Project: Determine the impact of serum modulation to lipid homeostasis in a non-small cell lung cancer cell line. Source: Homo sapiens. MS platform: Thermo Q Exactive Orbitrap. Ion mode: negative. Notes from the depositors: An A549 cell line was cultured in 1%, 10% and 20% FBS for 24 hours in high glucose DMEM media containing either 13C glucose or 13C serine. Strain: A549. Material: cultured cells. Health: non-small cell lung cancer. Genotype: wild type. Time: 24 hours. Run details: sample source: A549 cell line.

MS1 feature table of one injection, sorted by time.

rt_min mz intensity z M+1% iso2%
31.00 1036.204 5.3e4 - - -
31.00 982.193 4.8e4 - - -
31.02 1174.240 4.7e4 - - -
31.04 469.104 4.5e4 - - -
31.04 744.208 4.5e4 - - -
31.07 723.163 4.8e4 - - -
31.07 591.124 4.8e4 - - -
31.09 987.224 4.9e4 - - -
31.09 526.107 4.5e4 - - -
31.10 538.152 4.6e4 - - -
31.11 810.197 5.9e4 - - -
31.12 1114.240 4.6e4 - - -
31.14 709.167 5.4e4 - - -
31.15 1142.206 6.1e4 - - -
31.15 1135.207 4.8e4 - - -
31.16 825.193 4.9e4 - - -
31.18 791.188 8.1e4 - - -
31.18 787.177 4.7e4 - - -
31.19 862.172 1.2e5 - - -
31.19 982.193 6.2e4 - - -
31.19 473.099 5.1e4 - - -
31.19 1041.199 4.6e4 - - -
31.23 802.157 5.3e4 - - -
31.24 825.175 7.0e4 - - -
31.26 1037.222 4.9e4 - - -
31.26 521.117 4.9e4 - - -
31.26 719.129 4.5e4 - - -
31.28 1036.204 4.8e4 - - -
31.29 787.177 4.6e4 - - -
31.29 469.104 4.4e4 - - -
31.30 866.230 4.5e4 - - -
31.31 981.205 4.8e4 - - -
31.31 526.107 4.6e4 - - -
31.33 666.143 7.2e4 - - -
31.33 1078.193 6.4e4 - - -
31.33 744.208 4.9e4 - - -
31.35 848.156 1.7e5 - - -
31.35 461.100 4.8e4 - - -
31.36 1169.226 5.8e4 - - -
31.36 555.499 4.7e4 - - -
31.36 908.176 4.4e4 - - -
31.38 997.210 4.7e4 - - -
31.38 783.143 4.6e4 - - -
31.39 933.195 5.5e4 - - -
31.39 313.165 4.9e4 - - -
31.40 511.123 4.9e4 - - -
31.43 1069.209 4.7e4 - - -
31.45 505.123 2.8e5 - - -
31.46 445.105 1.6e5 - - -
31.47 1005.194 4.9e4 - - -
31.47 873.194 4.8e4 - - -
31.48 1142.206 5.6e4 - - -
31.49 485.100 4.8e4 - - -
31.50 924.206 8.4e4 - - -
31.50 1180.261 7.2e4 - - -
31.50 489.131 5.1e4 - - -
31.51 1182.240 9.1e4 - - -
31.51 1194.279 6.6e4 - - -
31.51 1114.240 4.9e4 - - -
31.51 509.495 4.8e4 - - -
31.51 1013.713 4.5e4 - - -
31.51 866.230 4.4e4 - - -
31.51 1178.253 4.4e4 - - -
31.52 592.100 9.2e4 - - -
31.52 725.198 5.5e4 - - -
31.52 825.193 5.0e4 - - -
31.52 943.168 4.7e4 - - -
31.52 1013.242 4.6e4 - - -
31.52 558.103 4.6e4 - - -
31.52 591.123 4.4e4 - - -
31.53 1144.243 1.6e5 - - -
31.53 1105.214 5.0e4 - - -
31.54 549.113 1.2e5 - - -
31.54 597.131 4.9e4 - - -
31.55 1077.728 7.7e4 - - -
31.56 976.184 1.3e5 - - -
31.56 225.025 5.0e4 - - -
31.56 577.116 5.0e4 - - -
31.57 511.123 4.5e4 - - -
31.58 1079.190 1.0e5 - - -
31.58 1081.232 7.5e4 - - -
31.58 986.213 6.6e4 1 72 -
31.58 1050.226 5.5e4 - - -
31.58 1063.274 5.2e4 - - -
31.58 866.171 5.1e4 - - -
31.58 634.153 4.9e4 - - -
31.58 1007.181 4.7e4 - - -
31.58 521.117 4.5e4 - - -
31.59 923.210 5.1e4 - - -
31.59 538.152 4.9e4 - - -
31.59 977.187 4.9e4 - - -
31.59 313.165 4.6e4 - - -
31.60 1129.266 8.0e4 - - -
31.60 738.143 4.6e4 - - -
31.62 732.164 4.5e4 - - -
31.62 1037.222 4.4e4 - - -
31.63 427.094 5.8e4 - - -
31.64 1168.224 1.2e5 - - -
31.64 1033.228 4.8e4 - - -
31.65 439.416 5.1e4 - - -
